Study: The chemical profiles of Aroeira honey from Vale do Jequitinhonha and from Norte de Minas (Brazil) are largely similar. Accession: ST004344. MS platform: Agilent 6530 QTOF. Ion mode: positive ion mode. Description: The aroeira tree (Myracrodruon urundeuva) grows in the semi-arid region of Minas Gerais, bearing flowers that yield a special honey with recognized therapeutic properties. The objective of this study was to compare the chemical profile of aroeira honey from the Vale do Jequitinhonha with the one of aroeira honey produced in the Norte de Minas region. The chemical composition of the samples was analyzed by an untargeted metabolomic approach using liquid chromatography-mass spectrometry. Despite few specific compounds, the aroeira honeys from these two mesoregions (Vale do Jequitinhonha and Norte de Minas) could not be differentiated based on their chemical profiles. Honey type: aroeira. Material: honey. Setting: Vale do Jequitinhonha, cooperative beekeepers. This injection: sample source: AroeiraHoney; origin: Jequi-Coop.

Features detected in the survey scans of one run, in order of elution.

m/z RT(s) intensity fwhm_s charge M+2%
230.140 304 4.3e3 38 - -
112.956 304 1.5e3 16 - -
126.968 305 1.3e3 11 - -
133.065 305 1.1e3 7 - -
143.034 306 2.7e3 21 - -
122.969 306 1.5e3 7 - -
316.142 306 1.3e3 4 - -
295.160 306 2.4e3 12 - -
278.149 307 1.5e3 16 - -
316.995 307 1.2e3 21 - -
276.191 308 2.5e3 4 - -
174.991 308 1.3e3 18 - -
282.134 308 2.9e3 32 1 -
193.930 308 1.2e3 16 - -
236.148 308 1.1e3 6 - -
152.982 309 1.8e3 19 - -
122.054 309 1.2e3 15 - -
216.124 309 1.4e3 9 - -
165.055 309 1.1e3 21 - -
122.967 310 1.8e3 5 - -
382.145 310 1.1e3 9 - -
121.029 310 4.7e3 4 - -
122.097 310 2.7e3 3 - -
579.295 310 1.7e3 2 - -
297.241 311 3.4e3 6 1 -
506.188 311 1.9e3 15 1 -
325.273 311 1.2e3 15 - -
207.030 311 1.1e3 6 - -
245.080 311 1.1e3 7 - -
327.131 312 2.3e3 2 - -
128.071 312 2.2e3 9 - -
273.185 312 1.7e3 26 - -
371.316 312 1.1e3 14 - -
136.061 312 1.2e3 7 - -
127.074 312 1.0e3 23 - -
114.947 313 1.1e3 3 - -
125.023 313 1.2e3 12 - -
271.262 313 1.1e3 16 - -
229.155 314 3.6e3 59 - -
152.981 314 1.3e3 7 - -
134.941 314 1.1e3 6 - -
258.134 314 4.0e3 17 - -
175.921 314 1.3e3 11 - -
136.077 315 1.9e3 8 - -
287.110 315 1.8e3 7 - -
327.127 316 1.3e3 4 - -
114.953 316 1.1e3 3 - -
186.969 316 1.0e3 8 - -
175.089 316 1.3e3 3 - -
296.113 316 1.1e3 5 - -
203.082 317 1.4e3 4 - -
158.059 317 2.1e3 5 - -
297.241 318 3.7e3 5 - -
161.061 318 3.1e3 42 - -
315.157 318 2.5e3 7 - -
579.295 318 2.0e3 2 1 -
109.102 318 1.3e3 5 - -
150.092 318 1.3e3 8 - -
273.222 318 1.3e3 9 - -
255.174 318 1.0e3 4 - -
124.963 318 1.0e3 6 - -
122.097 319 3.1e3 3 - -
130.065 319 1.2e3 10 - -
329.173 319 3.0e3 9 - -
179.071 319 2.0e3 5 - -
271.204 320 1.0e3 8 - -
144.101 320 1.5e3 3 - -
152.981 320 1.4e3 24 - -
161.095 320 1.2e3 10 - -
135.081 321 1.5e3 3 - -
313.178 321 1.4e3 19 - -
113.023 321 1.2e3 5 - -
287.110 321 1.7e3 7 - -
141.959 321 1.3e3 35 - -
341.265 321 1.2e3 16 - -
394.296 322 1.1e3 6 - -
331.321 322 1.0e3 2 - -
241.155 323 3.6e3 31 - -
129.053 323 1.2e3 5 - -
242.158 323 1.1e3 6 - -
127.073 323 1.1e3 14 - -
284.151 323 1.6e3 6 - -
237.087 324 3.1e3 6 - -
943.992 324 2.2e3 10 - -
441.802 324 1.5e3 60 - -
219.077 324 1.4e3 7 - -
135.045 324 1.3e3 5 - -
216.979 324 1.2e3 11 - -
140.985 324 1.0e3 18 - -
128.050 324 2.1e3 5 - -
329.085 324 1.4e3 7 - -
122.055 325 1.3e3 11 - -
180.976 325 1.2e3 20 - -
207.032 325 1.5e3 6 - -
259.070 325 1.4e3 4 - -
258.136 325 1.4e3 5 - -
154.975 325 1.4e3 5 - -
118.066 325 1.2e3 5 - -
114.948 325 1.2e3 9 - -
124.991 325 1.1e3 6 - -
